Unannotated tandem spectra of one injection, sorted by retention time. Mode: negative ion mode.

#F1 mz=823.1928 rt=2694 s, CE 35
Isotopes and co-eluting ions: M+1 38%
546.4243(0.06);563.3345(0.11);564.1805(0.09);663.2669(0.07);711.5024(0.06);733.0674(0.08);735.4293(0.05);765.3664(0.08);781.2607(1.00);807.6259(0.10)

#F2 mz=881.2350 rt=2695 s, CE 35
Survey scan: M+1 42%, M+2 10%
565.5674(1.00);661.3693(0.80);701.3074(0.69);705.5128(0.74);718.3234(0.76);749.4504(0.67);751.1401(0.62);837.3173(0.74);862.4776(0.51);863.5515(0.60)

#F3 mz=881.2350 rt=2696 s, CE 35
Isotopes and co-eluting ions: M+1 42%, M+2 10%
399.2552(0.43);481.5311(0.53);739.2255(1.00);789.3771(0.41);796.0984(0.40);832.7757(0.39);838.6882(0.70);846.8564(0.61);850.1353(0.36);863.4843(0.62)

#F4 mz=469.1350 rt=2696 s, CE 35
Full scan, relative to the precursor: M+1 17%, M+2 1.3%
160.9914(0.02);163.0185(0.07);305.2006(0.04);325.1110(1.00);367.1404(0.24);407.1899(0.04)

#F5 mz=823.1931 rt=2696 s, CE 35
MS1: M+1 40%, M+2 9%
269.0952(0.04);367.9621(0.03);413.0841(0.02);546.4459(0.02);563.1905(0.07);563.8672(0.04);564.4692(0.04);573.4561(0.02);649.8808(0.02);781.4294(1.00)

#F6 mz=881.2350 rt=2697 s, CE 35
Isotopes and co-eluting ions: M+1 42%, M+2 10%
629.1405(0.29);680.4501(0.42);703.2442(0.30);721.2459(0.84);822.6381(0.52);838.6341(0.80);839.3110(0.61);850.5861(0.49);864.6395(1.00);865.4648(0.33)

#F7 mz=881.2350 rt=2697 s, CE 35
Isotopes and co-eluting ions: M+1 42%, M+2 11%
321.0482(0.41);399.2375(0.52);411.1902(0.31);520.2398(0.33);749.3322(0.34);752.3141(0.38);796.2473(0.66);837.8918(1.00);850.2230(0.41);863.4804(0.42)

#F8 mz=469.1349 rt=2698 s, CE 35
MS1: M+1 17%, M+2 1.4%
161.0400(0.03);162.9273(0.07);305.0915(0.06);325.1350(1.00);367.1262(0.26);407.2353(0.03)

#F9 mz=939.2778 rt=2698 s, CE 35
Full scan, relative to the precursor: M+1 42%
643.6856(0.52);663.3113(0.36);727.7060(0.41);761.1716(0.91);762.5352(0.90);763.4541(0.94);831.4149(0.63);852.9731(0.44);895.2430(0.93);903.1282(1.00)

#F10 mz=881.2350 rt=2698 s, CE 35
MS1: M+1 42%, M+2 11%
297.3260(0.26);411.4022(0.15);674.9753(0.22);699.6076(0.22);721.2929(0.31);795.2615(0.34);839.4130(0.20);850.4767(0.16);864.0096(0.15);865.3465(1.00)

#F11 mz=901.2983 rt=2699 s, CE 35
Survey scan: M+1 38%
503.4797(0.25);543.5062(0.43);665.6354(0.22);693.1516(0.61);739.6022(0.25);796.7429(0.22);857.8085(0.60);858.4836(0.27);864.4210(0.36);882.4773(1.00)

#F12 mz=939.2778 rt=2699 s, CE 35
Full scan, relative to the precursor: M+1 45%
420.1122(0.13);457.3457(0.14);633.1494(0.38);762.6902(0.12);763.4977(0.73);839.5398(0.27);853.3213(0.26);862.3737(0.13);894.8261(1.00);903.4870(0.13)

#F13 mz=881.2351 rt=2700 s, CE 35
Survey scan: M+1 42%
481.5056(0.29);482.5050(0.23);713.4863(0.32);721.6476(0.78);750.4662(0.51);753.1522(0.54);778.7778(0.30);839.2036(0.40);851.5228(0.38);865.4304(1.00)

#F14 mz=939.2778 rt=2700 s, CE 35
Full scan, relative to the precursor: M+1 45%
377.9746(0.29);468.9362(0.36);507.3931(0.44);763.5960(1.00);764.4952(0.57);834.0709(0.26);841.5058(0.20);853.9070(0.43);894.9366(0.53);896.2736(0.47)

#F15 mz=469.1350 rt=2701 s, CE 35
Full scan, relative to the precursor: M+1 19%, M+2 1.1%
161.0134(0.01);163.0374(0.07);164.0743(0.01);305.1578(0.05);325.1465(1.00);326.2202(0.15);367.1211(0.21);368.2308(0.05);407.1684(0.04);408.2121(0.01)

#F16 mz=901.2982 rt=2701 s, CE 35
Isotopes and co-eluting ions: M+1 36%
465.2750(0.33);665.4594(0.39);681.8701(0.55);784.8857(0.36);840.5798(0.33);856.3641(0.55);859.0379(0.54);871.4258(0.30);882.4028(1.00);883.5317(0.83)

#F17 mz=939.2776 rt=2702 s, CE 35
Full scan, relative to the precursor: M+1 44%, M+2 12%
339.1613(0.39);521.0831(0.18);563.5060(0.34);565.4208(0.51);691.1406(0.23);760.7156(0.17);763.5904(1.00);862.6138(0.50);895.1105(0.56);921.5032(0.28)

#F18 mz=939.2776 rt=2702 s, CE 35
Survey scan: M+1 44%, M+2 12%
349.2584(0.30);442.2405(0.90);623.6635(0.42);763.4431(0.51);764.5466(0.54);778.2827(0.31);834.7736(0.35);835.9731(0.66);854.0259(0.67);896.1055(1.00)

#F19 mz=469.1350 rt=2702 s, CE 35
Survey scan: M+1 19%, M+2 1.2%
160.9981(0.02);162.9706(0.07);305.1582(0.05);325.1630(1.00);326.1400(0.14);367.1592(0.20);368.1718(0.04);407.1433(0.05)

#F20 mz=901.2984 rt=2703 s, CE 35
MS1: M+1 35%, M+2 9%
495.3821(0.09);501.5392(0.17);664.3995(0.17);709.7422(0.26);718.6384(0.20);783.1620(0.14);840.4510(0.09);864.4775(0.20);882.6832(0.31);883.4959(1.00)

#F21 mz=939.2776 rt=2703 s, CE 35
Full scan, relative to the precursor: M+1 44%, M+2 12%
563.2706(0.21);617.6165(0.36);699.2357(0.23);772.2635(0.31);858.6989(0.33);879.6271(0.29);896.4422(1.00);897.6597(0.77);909.5206(0.32);923.7158(0.72)

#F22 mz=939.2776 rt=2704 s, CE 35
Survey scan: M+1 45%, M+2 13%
378.3116(0.30);522.1551(1.00);582.4464(0.44);727.4079(0.32);728.4907(0.63);758.3306(0.20);764.4340(0.39);895.3012(0.32);896.4402(0.88);922.5234(0.91)

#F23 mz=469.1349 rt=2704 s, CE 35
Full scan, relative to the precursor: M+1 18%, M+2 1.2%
161.0343(0.02);163.0651(0.07);305.1129(0.04);306.2557(0.01);325.1574(1.00);326.1477(0.24);367.1312(0.22);368.1985(0.06);407.2289(0.04);408.2616(0.02)

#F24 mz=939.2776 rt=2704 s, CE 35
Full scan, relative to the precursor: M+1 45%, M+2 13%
437.2299(0.30);523.1062(0.22);606.4355(0.19);657.2464(0.18);693.3669(0.17);732.3492(0.30);848.3784(0.17);897.1834(1.00);922.0989(0.20);923.5139(0.59)

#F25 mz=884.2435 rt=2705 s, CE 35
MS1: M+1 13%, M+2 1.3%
449.4606(0.61);588.0631(0.77);648.2490(0.53);676.1236(0.56);749.5470(0.56);840.0886(1.00);840.8148(0.54);852.4044(0.51);865.4631(0.48);866.1234(0.51)

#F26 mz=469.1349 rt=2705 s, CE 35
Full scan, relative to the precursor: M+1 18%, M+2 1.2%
163.0583(0.06);164.0826(0.05);306.1272(0.03);325.1509(0.45);326.1707(1.00);327.2334(0.21);367.1654(0.07);368.2066(0.25);369.1761(0.06);408.1832(0.04)

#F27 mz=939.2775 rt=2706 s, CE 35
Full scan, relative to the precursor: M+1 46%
478.1464(0.35);522.4782(1.00);687.4179(0.31);765.5783(0.53);821.1157(0.43);869.6800(0.65);884.0964(0.36);893.3348(0.29);896.5607(0.51);922.4109(0.69)

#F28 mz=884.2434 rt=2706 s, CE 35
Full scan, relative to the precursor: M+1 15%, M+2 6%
466.0185(0.25);676.3940(0.48);707.4999(0.92);721.3942(0.44);736.2737(0.29);749.9919(0.29);796.3834(0.41);840.2363(0.54);865.4349(0.79);866.4780(1.00)

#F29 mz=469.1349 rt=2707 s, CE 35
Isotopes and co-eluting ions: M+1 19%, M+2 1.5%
163.0107(0.07);163.9706(0.04);305.0645(0.04);325.1472(0.49);326.1590(1.00);327.2439(0.29);367.1805(0.08);368.2100(0.26);369.2426(0.08);408.2409(0.05)

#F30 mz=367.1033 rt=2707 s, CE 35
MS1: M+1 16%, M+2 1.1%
117.0721(0.05);118.9495(1.00);120.0657(0.59);162.9980(0.61);164.0016(0.48);203.9944(0.01);308.1684(0.04)

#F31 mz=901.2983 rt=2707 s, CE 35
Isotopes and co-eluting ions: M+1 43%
502.3066(0.29);558.4728(0.26);797.5702(0.92);820.8134(0.35);823.7673(0.34);841.5618(0.72);857.4581(0.98);858.5184(0.84);859.6642(0.26);883.4826(1.00)

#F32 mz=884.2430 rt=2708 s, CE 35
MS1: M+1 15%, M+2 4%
395.2786(0.48);576.7441(0.56);607.9166(0.91);706.5052(0.45);722.2192(0.70);752.0095(0.44);823.6438(0.48);840.3828(1.00);865.7350(0.49);866.4235(0.48)

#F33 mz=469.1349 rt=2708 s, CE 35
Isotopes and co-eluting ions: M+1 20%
163.0204(0.05);164.1147(0.05);305.1279(0.04);325.1732(0.42);326.1501(1.00);327.1682(0.20);367.1551(0.06);368.1452(0.24);369.2796(0.04);408.2568(0.06)

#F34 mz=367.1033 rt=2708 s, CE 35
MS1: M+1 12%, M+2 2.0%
117.0723(0.03);118.0883(0.04);119.0492(1.00);119.9848(0.57);142.1218(0.02);162.9594(0.66);164.0379(0.46);203.1068(0.04);308.0567(0.03)

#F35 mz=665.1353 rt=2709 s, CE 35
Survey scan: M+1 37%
284.0592(0.07);448.8419(0.05);471.2865(0.06);489.4838(0.84);549.6516(0.04);568.4772(0.12);605.5461(0.05);621.2064(1.00);647.2048(0.57);647.8228(0.05)

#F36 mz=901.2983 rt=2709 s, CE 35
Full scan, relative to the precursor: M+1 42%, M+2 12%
510.9205(0.42);609.5533(0.16);684.5645(0.14);779.5611(0.51);815.2547(0.26);816.5318(0.23);841.6243(0.33);857.5232(0.22);883.8336(1.00);884.7459(0.12)

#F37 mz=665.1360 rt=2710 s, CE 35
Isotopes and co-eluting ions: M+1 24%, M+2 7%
372.8769(0.01);489.2461(0.25);585.0580(0.01);586.4849(0.01);603.4936(0.03);621.2112(1.00);647.3076(0.15)

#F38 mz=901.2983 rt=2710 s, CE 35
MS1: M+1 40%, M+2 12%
337.3718(0.51);704.6415(0.47);722.2941(0.79);743.4225(0.31);797.5313(0.66);854.3267(0.57);858.3896(1.00);871.9079(0.75);883.3809(0.68);884.8223(0.72)

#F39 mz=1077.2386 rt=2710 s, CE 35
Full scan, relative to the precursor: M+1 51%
639.3512(0.18);702.1434(0.44);708.6132(0.15);783.2186(0.23);857.2069(0.09);901.7511(1.00);933.5524(0.13);1023.4998(0.18);1033.3180(0.09);1047.6799(0.10)

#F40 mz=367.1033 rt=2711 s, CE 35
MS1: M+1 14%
117.0526(0.03);118.9515(1.00);120.0507(0.61);163.0381(0.65);164.0028(0.50);203.1464(0.02);204.0079(0.02);307.0508(0.03);308.1653(0.04)

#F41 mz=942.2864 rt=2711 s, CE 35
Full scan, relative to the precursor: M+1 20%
379.2512(0.46);606.3458(0.58);647.2698(0.46);662.2355(1.00);764.4638(0.69);765.9745(0.68);766.5828(0.76);787.2147(0.41);798.5976(0.51);924.4522(0.76)

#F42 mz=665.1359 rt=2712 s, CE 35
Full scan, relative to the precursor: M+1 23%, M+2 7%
489.3366(0.04);620.5371(0.19);621.3648(1.00);647.5529(0.02)

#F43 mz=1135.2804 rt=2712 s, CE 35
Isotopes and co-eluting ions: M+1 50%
797.6932(0.33);957.2979(0.08);958.6106(1.00);959.5758(0.25);1090.3960(0.13);1116.7096(0.07)

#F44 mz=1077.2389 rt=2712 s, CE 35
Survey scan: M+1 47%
595.5642(0.38);650.1426(0.14);897.6632(0.75);921.2358(0.49);1038.2986(0.84);1059.3142(1.00)

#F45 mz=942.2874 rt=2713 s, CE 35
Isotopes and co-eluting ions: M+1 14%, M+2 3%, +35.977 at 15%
666.6125(0.33);765.2326(0.30);766.5503(0.25);819.4399(0.23);838.5134(0.21);856.3235(0.23);898.2866(0.22);904.6866(0.21);924.3564(1.00);925.5977(0.25)

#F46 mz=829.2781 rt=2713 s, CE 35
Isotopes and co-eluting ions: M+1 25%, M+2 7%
417.0599(0.86);463.4988(0.55);493.2505(1.00);563.5611(0.60);623.3793(0.36);624.3895(0.50);625.2264(0.85);653.4771(0.43);697.6714(0.61);725.4897(0.73)

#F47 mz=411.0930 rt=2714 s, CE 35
241.2687(0.40);243.2456(0.26);244.1564(0.72);260.0116(0.15);277.3333(1.00);351.0911(0.20);368.3554(0.07)

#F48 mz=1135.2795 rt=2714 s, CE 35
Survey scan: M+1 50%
571.7921(0.12);742.5500(0.29);819.7521(0.13);858.2861(0.18);937.3446(0.11);938.9298(0.30);958.4103(1.00);959.5647(0.48);1019.7365(0.10);1117.4994(0.29)

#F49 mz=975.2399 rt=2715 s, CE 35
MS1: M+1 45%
367.2487(0.87);410.9564(0.30);667.5657(0.23);798.5319(0.20);799.5196(0.81);930.2487(0.33);931.1662(0.44);939.5168(0.64);956.3790(0.29);957.4846(1.00)

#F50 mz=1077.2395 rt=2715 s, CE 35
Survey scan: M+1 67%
577.4291(0.39);804.3688(0.50);884.9701(0.22);901.7015(0.36);914.8734(0.71);951.3225(0.26);993.3452(0.16);997.3960(0.48);1033.5090(0.80);1058.2029(1.00)

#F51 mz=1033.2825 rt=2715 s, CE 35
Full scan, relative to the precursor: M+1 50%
519.8593(0.82);621.2120(0.58);757.1325(0.59);807.3835(1.00);850.8484(0.70);857.7460(0.40);955.2617(0.33);1013.0149(0.84);1014.5520(0.35);1015.6456(0.45)

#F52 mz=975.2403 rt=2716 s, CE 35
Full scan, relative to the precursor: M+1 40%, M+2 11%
367.1147(0.76);411.0142(1.00);563.3336(0.20);798.5583(0.38);799.3812(0.76);887.4088(0.11);930.7386(0.39);931.3672(0.24);956.8450(0.37);957.5818(0.87)

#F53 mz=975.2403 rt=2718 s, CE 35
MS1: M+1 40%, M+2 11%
367.2070(1.00);410.9274(0.65);563.3322(0.11);665.4232(0.03);667.3090(0.03);799.5653(0.18);800.4009(0.05);930.9236(0.27);957.5707(0.23);958.5472(0.14)

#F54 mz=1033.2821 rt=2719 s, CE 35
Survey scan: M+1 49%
620.3607(0.20);633.7007(0.15);639.3105(0.21);716.6377(0.59);855.5955(0.26);857.3433(1.00);929.3942(0.16);987.8173(0.62);989.2498(0.23);1013.2512(0.57)

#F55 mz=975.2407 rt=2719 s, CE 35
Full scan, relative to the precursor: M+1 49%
367.2031(1.00);410.9919(0.40);797.7154(0.11);798.5552(0.13);799.5009(0.23);912.4077(0.09);930.7996(0.18);931.4567(0.14);956.4164(0.24);957.3555(0.32)

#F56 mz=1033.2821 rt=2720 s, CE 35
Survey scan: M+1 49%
468.8894(0.71);494.3777(0.43);602.4359(0.88);622.2878(0.45);930.5632(0.47);945.4607(0.53);948.4326(0.66);990.2388(1.00);1011.2744(0.59);1014.3690(0.52)

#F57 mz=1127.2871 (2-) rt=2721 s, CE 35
563.3885(1.00);649.2896(0.47);767.2607(0.15);783.3256(0.13);1037.7139(0.33)

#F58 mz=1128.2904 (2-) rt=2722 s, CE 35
431.2905(0.03);563.2256(1.00);564.1963(0.03)

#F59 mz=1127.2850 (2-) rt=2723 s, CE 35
485.1776(0.02);563.2936(1.00);832.1766(0.07);951.5454(0.19)

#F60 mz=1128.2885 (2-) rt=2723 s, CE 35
431.1802(0.02);563.2048(1.00)

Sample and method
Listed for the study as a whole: Petroselinum crispum, blank sample
Mass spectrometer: LTQ-FT (Thermo Fisher Scientific)
Sample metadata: tissue: shoot; organism: Petroselinum crispum; cultivar: Paramount
Dataset: LC-MS analysis of parsley
Accession: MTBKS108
